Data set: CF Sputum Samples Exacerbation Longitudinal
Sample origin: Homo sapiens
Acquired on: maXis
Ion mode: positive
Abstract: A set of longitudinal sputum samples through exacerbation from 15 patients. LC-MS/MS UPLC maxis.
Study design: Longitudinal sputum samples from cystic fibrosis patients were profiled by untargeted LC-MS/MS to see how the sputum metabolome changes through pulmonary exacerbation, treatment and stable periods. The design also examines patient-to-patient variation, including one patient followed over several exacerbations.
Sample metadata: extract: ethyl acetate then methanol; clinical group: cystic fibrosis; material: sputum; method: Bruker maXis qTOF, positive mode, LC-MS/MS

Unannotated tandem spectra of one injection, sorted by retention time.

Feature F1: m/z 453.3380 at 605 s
187.0382=100.0
188.0401=32.2
453.3395=28.8
158.9680=12.9
239.0944=12.7
211.0624=12.1
260.2760=12.1
184.8913=11.7
142.0851=11.4
186.0487=11.2
140.1465=11.0
323.8698=11.0
451.2600=10.8
156.0681=10.4
265.1145=10.0
371.1680=10.0
177.0129=9.5
134.9972=8.9
203.9073=8.5
253.1399=8.3
262.1029=8.3
189.1425=8.1

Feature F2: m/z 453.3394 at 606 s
187.0381=100.0
205.0523=17.8
188.0425=14.8
322.8641=10.9
385.1854=10.9
407.2167=10.5
189.0413=10.3
177.1347=10.2
172.9587=10.0
158.9630=9.6
210.0805=8.7
397.6986=8.7
162.9396=7.8
412.3331=7.8
415.2399=7.5
414.2590=7.3
424.4435=7.3
193.9905=6.2
371.1603=6.1
331.0327=3.4
413.1863=3.4
423.1693=2.7

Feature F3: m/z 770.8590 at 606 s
226.9530=100.0
184.0744=56.9
362.9274=56.9
430.9230=42.7
294.9457=16.0
200.1282=15.4
731.5043=14.8
768.5882=14.6
164.9962=14.4
767.5592=13.4
434.9011=12.8
251.0733=11.9
253.0481=11.9
265.9684=11.9
422.2773=11.9
629.5621=11.7
488.8603=11.5
554.2595=11.1
164.0036=10.9
570.8416=10.7
709.5081=10.7
185.9937=10.5

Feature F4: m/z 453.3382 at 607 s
187.0387=100.0
371.1756=15.9
228.9687=15.6
385.1689=15.1
125.1302=14.0
330.2655=14.0
252.1245=13.7
385.3095=13.4
188.0465=13.1
411.1983=13.1
301.1423=12.9
230.9333=12.0
288.8950=12.0
453.3333=11.7
183.0665=11.5
205.0542=11.2
209.0721=11.2
451.2678=10.9
215.1034=10.6
300.8937=10.3
318.2071=8.9
289.0709=5.6

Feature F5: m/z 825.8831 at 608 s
158.9655=100.0
566.9049=93.6
226.9544=88.1
790.0421=67.0
808.5872=64.2
291.2270=63.3
336.9242=57.8
151.1302=56.9
362.9225=56.0
825.8941=54.2
719.8005=53.2
620.2786=52.3
643.3693=52.3
184.0750=51.4
534.8428=51.4
822.5369=51.4
781.5622=49.5
362.9512=48.6
265.9641=47.7
554.9156=47.7
598.9047=46.8
692.8445=45.9

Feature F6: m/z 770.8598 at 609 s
184.0743=100.0
226.9542=76.7
362.9319=55.0
768.6008=55.0
401.2627=13.3
629.5590=13.3
141.1709=13.2
376.9107=11.7
146.9792=11.2
767.8358=11.0
375.9299=10.5
631.4861=10.3
145.9999=10.1
431.9041=10.0
270.1447=9.6
321.1285=9.6
363.9263=9.4
711.5375=9.4
150.1263=9.3
430.9166=9.3
565.5331=9.3
164.0104=9.1

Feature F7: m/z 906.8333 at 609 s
226.9558=100.0
430.9158=96.2
498.9014=72.7
362.9300=68.2
294.9368=67.4
566.8902=59.1
835.6386=56.8
499.9008=55.3
768.6248=55.3
772.5336=53.0
768.5685=47.0
381.1922=43.9
158.9660=43.2
836.8486=43.2
450.8705=42.4
227.9519=41.7
738.5721=41.7
904.5940=40.2
834.6451=39.4
836.5974=38.6
304.0782=37.1
594.4128=37.1

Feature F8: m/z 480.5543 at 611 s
480.5529=100.0
228.2705=9.5
106.9574=9.0
242.2917=8.4
226.9644=8.2
232.9672=7.0
270.9794=6.8
197.0907=6.7
359.1620=6.3
478.3130=6.3
314.3457=5.6
403.7942=5.6
441.2869=5.6
476.8473=5.6
153.0126=5.3
237.1443=5.3
227.0934=5.2
256.3003=5.1
404.8186=5.1
140.9605=4.8
343.1267=4.8
257.3081=4.3

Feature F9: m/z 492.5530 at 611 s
492.5551=100.0
232.9307=15.8
240.2683=15.4
228.9717=11.7
158.9637=10.9
240.9185=10.2
222.9110=10.0
490.4281=10.0
290.8943=9.8
195.0953=9.6
489.3313=9.6
241.9371=9.2
242.2892=9.2
320.2624=9.2
150.9761=8.7
330.8843=8.5
361.2470=8.5
230.9394=8.1
162.9473=7.7
490.5318=7.5
477.2168=7.0
254.2843=6.8

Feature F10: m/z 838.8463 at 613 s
430.9200=100.0
566.8939=84.8
634.8764=55.9
835.6102=44.5
226.9462=42.8
498.9064=42.4
836.5942=41.5
770.8639=37.7
834.6220=37.3
702.8733=36.5
835.5229=33.1
591.0453=25.9
407.2328=25.4
703.8553=25.4
510.3224=24.6
567.9000=24.6
569.4255=24.6
769.6126=23.7
568.9744=23.3
834.5071=23.3
393.2382=22.9
703.4877=22.9

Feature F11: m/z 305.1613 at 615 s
305.1600=100.0
212.2363=33.2
213.2626=28.8
153.0939=25.9
212.1075=22.4
303.2008=14.6
129.9851=13.2

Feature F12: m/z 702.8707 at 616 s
226.9530=100.0
184.0753=91.2
339.2936=36.7
362.9284=27.2
340.2952=23.1
158.9648=20.3
561.5280=14.2
313.2774=13.6
364.2603=10.6
237.2271=9.3
438.2975=8.1
151.1523=7.3
163.1455=7.3
109.1004=7.2
158.1135=7.1
278.1917=6.9
105.0742=6.8
365.2677=6.5
462.2969=6.5
338.1862=6.4
162.9498=6.2
279.2675=6.2

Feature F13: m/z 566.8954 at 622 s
226.9538=100.0
158.9654=40.6
497.3655=20.2
159.9658=12.9
227.9559=10.9
524.2277=8.9
363.0043=8.2
222.9199=7.6
297.0534=7.1
340.3564=7.1
524.2560=7.1
362.9208=7.0
294.9395=6.9
90.9788=6.8
368.9169=6.4
565.3452=6.2
301.1458=6.0
485.2455=5.8
498.3706=5.8
135.1036=5.6
281.2172=5.6
339.2594=5.3

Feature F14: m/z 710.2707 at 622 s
667.2466=100.0
669.2442=63.1
668.2478=41.3
670.2466=22.4
226.9488=19.7
685.2482=18.3
107.9701=10.7
336.9430=9.0
687.2502=8.6
651.1996=8.1
377.0691=7.8
566.7880=7.8
663.4584=7.8
146.9803=7.6
129.9828=7.3
304.9650=7.3
439.2157=7.1
156.9744=6.9
333.0600=6.9
200.9455=6.8
670.1495=6.8
685.7937=6.8

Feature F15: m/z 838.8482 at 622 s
430.9236=100.0
226.9537=88.9
362.9295=75.3
498.9071=50.3
651.5324=28.8
836.6229=26.6
834.6104=19.6
463.2058=18.5
625.7578=16.0
167.1043=15.8
106.9512=15.5
301.2079=15.2
776.5289=14.7
365.1384=14.4
750.7589=14.4
748.4955=13.6
294.9400=13.3
777.5466=13.3
184.0755=13.0
270.9761=13.0
316.9268=13.0
341.3006=12.8

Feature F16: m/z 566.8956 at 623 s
226.9530=100.0
158.9664=65.6
497.3540=11.6
320.9644=9.1
137.0537=8.5
391.8503=8.4
522.5562=8.2
520.5382=8.1
226.8115=7.9
90.9765=7.8
511.5820=7.8
427.8164=7.6
457.4359=7.6
520.8198=7.5
268.2801=7.1
499.3758=7.1
564.5134=7.1
244.1151=6.9
282.3119=6.7
524.2318=6.7
159.9683=6.5
197.0795=6.4

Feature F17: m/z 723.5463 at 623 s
540.4777=100.0
681.4868=91.7
226.9541=79.1
664.4767=71.4
723.5514=63.7
682.5051=58.8
164.0099=52.7
249.1470=50.5
720.4232=40.6
184.0728=38.5
658.5106=36.8
397.1154=35.7
206.0558=34.6
267.2673=34.1
365.3172=34.1
579.5524=33.5
279.2701=32.4
561.5410=32.4
442.2490=31.9
547.4166=31.3
158.9633=30.8
583.4974=30.8

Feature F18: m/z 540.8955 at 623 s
200.9534=100.0
270.9794=22.6
226.9524=17.3
538.5798=17.1
294.9134=16.1
204.0836=15.6
537.5888=15.6
497.3721=15.4
265.9691=14.9
132.9860=13.2
135.0040=13.0
153.0102=13.0
371.1948=13.0
256.2653=12.3
162.0466=10.6
284.9340=10.6
307.2758=10.6
504.2174=10.6
158.9657=10.3
201.9525=10.3
129.9851=10.1
339.1642=10.1

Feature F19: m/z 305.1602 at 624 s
305.1609=100.0
212.2374=38.5
91.0528=31.3
101.1137=27.7
245.1018=26.1
134.0969=24.1
303.1523=22.6
276.1407=20.0
246.0155=19.0
169.8813=3.1

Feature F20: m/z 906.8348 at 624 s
362.9318=100.0
430.9186=61.7
226.9509=40.5
158.9668=33.2
498.9095=32.0
634.8764=26.9
524.3912=24.7
151.1302=19.9
768.6025=19.0
381.3127=18.4
566.9036=17.4
635.4933=17.4
783.8840=17.4
890.7722=17.4
241.0093=16.8
265.9653=16.8
684.8195=16.5
200.9509=15.5
270.9845=15.5
770.9659=15.5
558.4703=15.2
184.0750=14.9

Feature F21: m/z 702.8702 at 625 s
226.9540=100.0
184.0751=78.7
339.2912=38.3
362.9287=22.2
158.9648=20.1
430.9285=14.1
364.2700=10.5
340.2908=10.1
200.9568=7.8
561.5414=7.7
279.2669=7.3
297.0019=7.2
185.0758=7.1
294.9404=6.9
309.3061=6.9
108.0924=6.7
129.9923=6.3
634.5113=6.2
308.3199=6.1
563.5093=6.1
573.4789=6.1
609.7953=6.1

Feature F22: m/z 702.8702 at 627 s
226.9523=100.0
184.0768=60.5
362.9299=36.3
339.2940=30.5
294.9397=21.8
185.0781=17.6
158.9637=14.1
634.5214=11.8
430.9065=9.6
313.2789=8.9
227.9970=8.1
431.9179=7.0
160.9692=6.8
135.0064=6.7
172.1117=6.6
480.5398=6.6
135.1174=6.5
155.0182=6.4
159.9658=6.4
515.4651=5.9
202.9564=5.8
683.5233=5.8

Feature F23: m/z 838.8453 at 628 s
430.9171=100.0
498.9028=54.4
226.9538=37.1
362.9328=36.3
294.9448=31.5
228.9552=27.7
834.6163=22.1
135.0041=18.7
680.7424=17.9
835.6279=17.9
158.9625=17.3
648.2599=16.8
311.0165=16.0
376.9184=16.0
614.8432=15.5
653.5405=15.5
746.7236=15.5
610.8672=15.2
638.9146=14.7
353.0479=14.4
362.2842=14.1
432.9253=13.6

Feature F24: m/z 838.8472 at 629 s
430.9176=100.0
226.9534=87.8
362.9304=79.5
498.9023=57.1
294.9410=39.3
431.9055=28.5
566.8945=21.9
158.9679=19.3
432.9012=16.6
650.8519=14.6
776.7458=14.1
412.9193=13.9
208.0011=13.4
544.9004=13.4
774.7614=13.4
363.9350=13.2
184.0749=12.9
227.9562=12.9
808.5842=12.9
771.5793=12.7
625.5338=12.4
633.3779=12.4

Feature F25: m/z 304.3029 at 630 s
213.2365=100.0
91.0517=97.9
212.2473=71.1
287.1421=60.8
224.1488=48.5
258.1356=48.5
229.1102=32.0

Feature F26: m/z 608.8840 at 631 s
200.9539=100.0
129.9870=67.1
336.9261=52.2
158.9655=46.4
226.9540=46.4
265.9630=30.1
416.8758=24.6
437.2118=22.1
135.0047=21.8
201.9653=21.8
130.0033=21.4
256.2751=20.4
283.2635=20.1
504.2308=19.7
606.9090=18.7
197.9729=18.3
475.3318=18.0
531.3873=17.7
343.1747=17.0
466.8482=17.0
338.9443=16.6
605.9092=16.6

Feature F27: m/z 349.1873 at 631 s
349.1882=100.0
104.0099=38.1
125.0033=37.3
219.0414=34.7
195.0980=33.9
82.0680=5.1

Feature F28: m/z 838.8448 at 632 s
226.9530=100.0
362.9333=77.1
430.9148=68.5
498.8998=28.5
431.9149=23.2
394.2413=18.7
200.9568=17.6
293.1934=16.8
533.4216=16.2
158.9650=15.9
227.9579=15.9
669.5469=15.6
600.2886=15.4
651.4969=14.8
162.0491=14.5
783.6611=14.5
238.1905=14.2
698.5327=14.2
772.5858=14.2
135.0041=14.0
609.4612=14.0
663.5455=14.0

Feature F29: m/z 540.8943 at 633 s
200.9554=100.0
135.0019=41.7
129.9888=38.7
158.9648=38.3
95.0535=35.3
522.8246=34.5
417.2823=27.7
107.9662=26.0
309.1381=26.0
270.9753=25.5
352.1846=25.5
202.9677=25.1
226.9657=25.1
202.9904=24.7
476.8039=24.7
530.8415=24.7
539.3398=24.7
298.3479=24.3
370.1219=23.8
443.3169=23.8
308.8967=23.4
337.2061=23.4

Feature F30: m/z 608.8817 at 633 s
200.9554=100.0
226.9539=33.4
227.9519=20.3
265.9637=19.9
158.9643=18.5
592.6431=17.6
336.9297=15.6
310.3044=15.1
153.0988=14.4
155.0429=14.0
197.0795=14.0
342.1652=13.8
324.3678=13.1
283.3170=12.9
284.3028=12.9
268.9384=12.0
225.1481=11.7
293.1382=11.7
434.8969=11.7
470.8731=11.7
535.8421=11.7
295.2279=11.5

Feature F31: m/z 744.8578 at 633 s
336.9344=100.0
200.9542=90.3
270.9793=43.0
401.9468=39.9
226.9521=36.8
265.9626=34.9
742.5473=34.5
362.9324=32.6
742.6070=32.2
675.5338=31.4
742.4443=31.4
365.2107=30.2
184.0740=28.7
223.1458=27.5
472.9094=27.1
447.3319=25.6
582.8198=25.2
656.7855=24.8
129.9874=23.6
336.9696=23.6
421.2636=23.3
540.8708=23.3

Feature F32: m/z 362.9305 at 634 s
158.9647=100.0
226.9516=45.9
303.1646=40.4
347.1680=37.7
105.0314=30.6
247.0061=29.0
317.1749=24.0
161.0171=18.0
215.0275=16.4
361.2394=15.8
161.1662=13.1
227.0454=11.5
159.8601=10.4
134.8469=3.3

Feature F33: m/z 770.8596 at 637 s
226.9555=100.0
362.9326=93.2
430.9170=47.4
227.9577=35.4
363.9290=28.8
184.0720=24.9
571.3981=20.8
158.9648=20.3
501.8828=20.3
294.9271=19.2
219.1680=17.8
153.0471=16.7
413.2753=16.7
565.5000=15.9
382.8882=15.3
480.8365=14.5
336.9357=14.2
452.8419=14.2
308.9107=13.7
326.9680=13.4
423.1898=13.4
704.4574=13.4

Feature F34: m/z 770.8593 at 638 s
226.9535=100.0
362.9301=20.4
430.9205=17.5
294.9399=14.5
150.1304=7.4
385.1854=7.3
342.9867=6.9
720.2277=6.9
184.0742=6.8
254.1098=6.8
705.4085=6.6
159.0408=6.0
407.3211=6.0
195.0091=5.9
699.6114=5.9
301.1423=5.8
158.9650=5.7
414.1820=5.7
227.9535=5.6
228.9536=5.6
338.3363=5.6
281.1405=5.5

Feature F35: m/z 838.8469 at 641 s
430.9187=100.0
362.9310=66.2
226.9544=34.4
498.9005=15.5
357.0943=15.1
835.6393=14.4
341.2014=13.0
835.8126=12.5
566.8898=12.1
501.0093=11.5
542.8814=11.3
561.3995=11.3
772.5170=11.0
302.9894=10.8
147.9809=10.6
390.9368=10.4
135.0051=10.2
208.9628=10.2
492.4796=10.2
363.9566=10.0
687.7861=10.0
793.1721=10.0

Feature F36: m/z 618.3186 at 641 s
521.2283=100.0
333.0703=49.7
158.9636=40.1
226.9513=31.8
335.0772=29.0
523.2265=21.9
522.2305=20.4
256.2716=20.1
610.7737=18.5
615.5342=18.5
216.9283=18.2
237.1044=17.6
580.8132=17.6
586.3710=16.7
111.1156=16.4
315.0747=16.1
417.8679=16.1
104.1094=15.7
317.0650=15.7
336.9320=15.7
579.2794=15.4
524.2364=15.1

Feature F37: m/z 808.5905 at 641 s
808.5857=100.0
226.9572=76.9
265.9640=70.2
749.5101=47.1
469.9290=38.9
242.9256=36.5
430.9153=35.6
387.3054=33.6
750.5230=31.7
683.4712=31.2
146.9817=30.8
150.1303=28.4
649.7892=28.4
362.2835=26.9
400.9518=26.9
294.9305=26.4
294.9630=26.4
362.9119=26.0
577.7811=26.0
175.9500=25.5
472.8878=25.5
184.0723=25.0

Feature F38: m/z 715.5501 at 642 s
647.5623=100.0
648.5644=62.3
226.9560=20.0
336.9305=18.4
711.5455=17.4
347.1828=15.8
107.9683=15.6
164.9246=15.3
467.3299=15.3
309.9855=14.9
647.4816=14.4
649.8672=14.4
150.1239=14.0
485.3420=13.0
379.9110=12.3
443.1283=12.3
712.6953=12.3
106.9471=11.9
466.8697=11.9
556.8398=11.9
90.9788=11.6
329.2464=11.6

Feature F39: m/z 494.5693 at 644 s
494.5726=100.0
492.5636=11.1
123.0441=8.9
226.9479=7.8
158.9696=7.6
357.1470=7.3
381.3049=6.9
372.8915=6.4
150.1288=6.0
421.8766=5.9
255.2945=5.8
492.3086=5.7
254.2906=5.4
296.3369=5.4
156.9844=5.0
419.3215=4.9
309.1731=4.8
492.4134=4.8
358.1406=4.6
282.9085=4.4
402.2320=4.1
257.9726=3.9

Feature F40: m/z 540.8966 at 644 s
200.9528=100.0
283.2769=15.5
132.9929=15.2
282.3109=15.0
268.9455=14.2
510.3449=13.5
135.0022=13.3
255.3008=12.6
270.2820=12.6
158.9680=12.3
201.1628=12.3
226.9584=11.8
339.1201=11.4
268.2931=11.1
290.8773=11.1
538.5544=11.1
378.9186=10.9
448.8696=10.9
475.2277=10.9
129.9851=10.6
254.2938=10.1
273.0901=10.1

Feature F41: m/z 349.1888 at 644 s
349.1906=100.0
133.1008=30.9
120.0927=21.3
212.2147=19.6
184.0777=18.7
247.2282=16.5
224.0952=8.3

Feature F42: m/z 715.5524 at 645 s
647.5663=100.0
226.9539=23.4
713.5432=19.5
648.5601=18.1
200.9521=15.3
534.8507=10.6
649.5728=9.9
337.9447=9.4
216.9220=8.5
349.9100=8.5
240.9815=8.1
515.8809=8.1
666.4554=8.1
398.8703=7.6
598.8462=7.6
378.9205=7.5
472.9051=7.3
476.8690=7.3
624.8520=7.3
158.9730=7.2
369.3528=7.0
438.3402=6.7

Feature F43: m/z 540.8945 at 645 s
200.9533=100.0
129.9901=58.6
135.0047=45.4
226.9644=44.3
197.9830=25.4
272.9191=24.6
203.0727=23.9
282.3195=23.6
531.8140=23.6
220.1503=21.4
254.3097=21.4
538.6025=21.4
308.9107=21.1
266.2791=20.7
158.9630=20.4
420.8920=20.0
130.9900=18.6
345.1832=18.6
150.1274=18.2
488.8515=18.2
201.9568=17.9
336.9174=17.9

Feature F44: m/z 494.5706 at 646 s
494.5707=100.0
242.2881=7.6
226.9535=4.1
158.9655=3.7
271.3137=2.9
357.1545=2.6
242.2560=2.4
270.3176=2.4
287.0207=2.4
437.4989=2.3
162.9396=2.3
490.9659=2.3
492.2986=2.3
252.1687=2.1
491.8218=2.1
352.1024=2.0
254.2811=2.0
491.3055=2.0
137.0188=1.9
483.6992=1.9
137.0537=1.7
231.9234=1.7

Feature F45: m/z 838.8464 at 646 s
430.9182=100.0
362.9299=44.5
226.9527=31.2
566.8941=23.4
498.9019=18.2
836.6299=16.9
776.5316=16.0
137.0537=15.7
208.0001=15.1
737.5610=15.1
229.9605=14.4
585.1235=13.7
200.9608=13.3
602.8513=13.3
432.8739=13.0
692.8582=13.0
363.9377=12.8
835.5705=12.8
645.8401=12.6
431.9121=11.9
158.9705=11.5
619.7136=11.5

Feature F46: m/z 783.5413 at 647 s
184.0738=100.0
647.5628=38.6
648.5627=21.9
226.9548=16.5
780.5650=13.2
549.3461=12.2
515.9080=11.9
404.9187=10.9
243.9472=10.4
437.8945=10.4
311.9242=10.2
181.0873=10.1
362.9169=10.1
781.6122=10.1
521.1468=9.9
310.9301=9.7
525.3943=9.6
446.9196=9.4
269.2328=9.2
419.3256=9.2
606.8061=9.1
135.0029=8.9

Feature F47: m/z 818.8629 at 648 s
226.9547=100.0
498.8956=70.0
818.8649=68.0
295.9430=60.0
265.9660=59.0
406.9477=59.0
758.7524=59.0
473.0003=58.0
685.4393=58.0
749.1021=54.0
549.3927=53.0
612.8708=52.0
546.9185=51.0
207.9972=49.0
711.5375=49.0
710.7414=48.0
732.7961=48.0
494.5974=47.0
816.5579=47.0
631.5861=46.0
135.1059=45.0
362.9322=45.0

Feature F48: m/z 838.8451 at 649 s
430.9201=100.0
362.9294=92.9
226.9529=53.6
498.9080=35.8
431.9243=23.0
634.8900=21.3
566.9017=18.4
749.5215=17.2
633.5182=16.3
835.5991=15.7
158.9644=15.5
294.9418=14.9
265.9771=13.6
500.8535=13.0
728.8417=12.8
411.2346=12.5
506.8440=12.5
569.4136=12.1
309.9960=11.7
432.9256=11.7
750.7534=11.7
146.9827=11.5

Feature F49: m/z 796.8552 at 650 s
794.5998=100.0
404.9187=42.6
469.9365=39.4
157.1066=38.1
617.1845=38.1
663.8480=38.1
389.3055=37.4
226.9532=36.1
775.8641=36.1
228.0390=35.5
732.7531=35.5
218.9147=34.8
514.3090=34.8
622.8438=34.8
592.8950=33.5
727.5742=32.9
796.8569=31.0
592.9386=30.3
444.9400=29.0
521.8967=29.0
658.5769=29.0
733.7640=29.0

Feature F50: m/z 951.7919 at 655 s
617.5233=100.0
200.9483=62.8
472.9005=51.4
879.7560=43.7
243.9472=42.1
336.9333=39.9
556.8489=38.8
216.9287=36.1
303.2562=35.0
226.9547=34.4
949.8907=34.4
522.8292=33.9
179.1429=32.8
227.9549=32.8
673.8983=32.8
880.7917=32.3
543.9252=31.7
557.8826=31.7
599.5433=31.7
769.7561=31.7
404.9187=31.2
599.5004=31.2

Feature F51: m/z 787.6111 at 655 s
184.0760=100.0
226.9532=81.8
430.9200=77.3
665.7980=54.0
694.8083=45.5
135.0018=34.1
185.0795=33.5
603.5454=32.4
227.9549=31.8
378.9302=31.8
134.1015=31.2
270.9830=31.2
299.2630=30.7
301.2252=30.7
540.9263=30.1
648.5793=30.1
158.9655=29.5
184.1074=29.5
515.8944=29.5
541.8895=29.5
362.9171=29.0
447.9029=29.0

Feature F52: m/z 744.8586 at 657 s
226.9545=100.0
472.9026=61.6
540.8874=51.0
270.9761=47.0
406.9661=47.0
632.8321=46.0
362.9340=42.4
430.9129=41.9
474.9424=37.9
253.1620=36.4
403.2025=33.3
406.9299=33.3
643.9550=33.3
676.6078=30.3
406.9998=29.3
494.5601=29.3
739.5676=28.8
184.0735=28.3
469.9639=28.3
403.9461=27.8
590.3875=27.8
675.6011=27.8

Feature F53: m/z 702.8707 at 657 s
226.9539=100.0
362.9293=28.4
184.0753=26.1
294.9465=14.5
158.9681=14.2
185.0781=8.3
494.5630=6.8
430.9212=6.1
339.2917=5.9
150.1297=5.1
430.2651=4.8
432.9277=4.6
415.2520=4.3
295.9499=4.2
135.0041=4.1
364.9343=4.1
226.9974=3.9
380.9630=3.9
313.2915=3.8
139.1094=3.8
314.9599=3.8
661.4270=3.8

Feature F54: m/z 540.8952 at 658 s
264.2704=100.0
200.9545=49.0
265.2726=43.8
252.2718=39.6
135.0046=20.1
226.9528=18.4
282.2845=18.0
129.9888=15.6
158.9639=15.6
503.4624=12.7
204.9972=11.3
277.1006=11.3
203.0046=11.2
264.7679=11.0
420.8512=11.0
285.2969=10.6
256.2653=10.3
520.5089=10.1
182.2058=9.6
283.2889=9.6
118.9743=9.1
166.1640=8.9

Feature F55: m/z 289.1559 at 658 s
151.1239=100.0
158.0985=48.3
194.9980=48.3
139.9227=47.4
276.1639=47.4
134.0208=45.7
150.1291=44.0
246.1529=31.0
265.0529=29.3

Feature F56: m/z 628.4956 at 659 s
560.5065=100.0
561.5110=30.2
226.9533=10.5
562.5071=6.3
216.9263=4.7
265.9706=4.5
340.3564=4.4
144.9341=4.0
502.8865=3.9
514.8643=3.9
337.9301=3.8
343.2853=3.8
542.5893=3.7
222.9199=3.7
195.1064=3.5
357.1394=3.5
625.3446=3.5
129.9865=3.4
420.8920=3.4
271.1269=3.3
371.1449=3.3
523.5985=3.3

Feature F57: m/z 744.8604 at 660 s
226.9514=100.0
336.9299=91.7
404.9181=72.3
184.0757=58.3
265.9700=48.0
270.9767=45.1
200.9503=41.7
362.9294=40.3
406.9517=39.8
175.0457=35.9
339.2997=34.0
323.0107=33.0
494.5568=29.6
333.9445=28.6
585.2968=27.7
302.2381=27.2
158.9649=25.7
341.1389=25.7
606.5560=25.7
613.4671=24.8
239.9568=24.3
363.9397=24.3

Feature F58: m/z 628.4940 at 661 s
560.5049=100.0
561.5099=32.0
562.5090=12.0
226.9528=7.8
218.9229=6.7
135.0052=4.9
290.8976=4.9
158.9693=4.4
216.9258=4.2
542.4873=4.0
286.9970=3.9
292.9719=3.7
406.8914=3.7
366.9074=3.5
557.1260=3.5
466.9084=3.4
150.9737=3.4
564.9337=3.4
294.9749=3.3
561.2722=3.3
285.1020=3.2
380.9552=3.1

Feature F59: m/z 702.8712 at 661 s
226.9532=100.0
362.9280=22.5
184.0763=17.7
339.2948=15.0
294.9405=9.0
227.9644=6.9
158.9659=6.5
364.2673=5.6
471.8410=5.4
563.5187=5.1
228.9592=4.9
265.9674=4.8
279.2815=4.7
459.9080=4.7
459.4088=4.6
150.1263=4.4
340.2958=4.3
305.1549=4.3
363.9301=4.1
561.5363=4.0
433.8973=3.7
554.3672=3.7

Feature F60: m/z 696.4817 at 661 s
560.5069=100.0
561.5095=62.4
226.9502=29.8
494.5637=28.4
562.5060=16.3
495.5730=11.8
562.2486=9.0
492.8728=8.8
339.2997=8.5
311.2954=8.4
193.1321=8.0
200.9540=7.7
525.3669=7.7
158.9683=7.3
321.9957=7.3
362.9328=7.3
179.0683=7.2
514.4760=7.0
336.9300=6.5
453.0536=6.4
561.4401=6.4
194.1513=6.2

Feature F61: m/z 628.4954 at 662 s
560.5064=100.0
561.5088=56.0
226.9520=17.4
562.5047=16.6
218.9177=9.8
494.5704=8.5
146.9827=6.6
158.9633=6.5
417.9411=6.5
441.8640=6.5
495.2660=6.5
558.3433=6.5
216.9217=6.2
341.1021=6.2
366.9051=6.1
607.6790=6.1
165.0831=5.9
310.9463=5.9
626.9182=5.9
200.9493=5.8
227.9699=5.8
404.9134=5.8

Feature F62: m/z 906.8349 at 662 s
430.9177=100.0
226.9513=75.0
362.9315=63.0
498.9047=49.0
566.8985=29.9
570.4612=28.9
561.5087=27.5
265.9609=26.0
560.5086=23.6
634.8895=23.2
496.8130=21.8
797.7355=21.8
294.9454=21.5
494.5930=21.1
356.0946=20.8
365.1536=20.8
774.8333=20.8
184.0696=20.4
652.5437=20.4
587.8611=20.1
767.6097=19.4
774.5674=19.0

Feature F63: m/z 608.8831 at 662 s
200.9551=100.0
336.9339=48.4
158.9657=26.4
226.9537=19.4
203.0002=19.2
269.0336=18.5
394.8777=15.7
177.1215=14.7
268.2997=14.5
129.9883=14.2
566.4548=13.7
135.0041=13.0
140.9557=13.0
270.9877=12.7
201.9596=12.5
282.3160=12.5
296.3335=12.2
356.0646=12.2
383.9092=12.2
493.5711=12.2
522.5971=12.2
174.9615=12.0
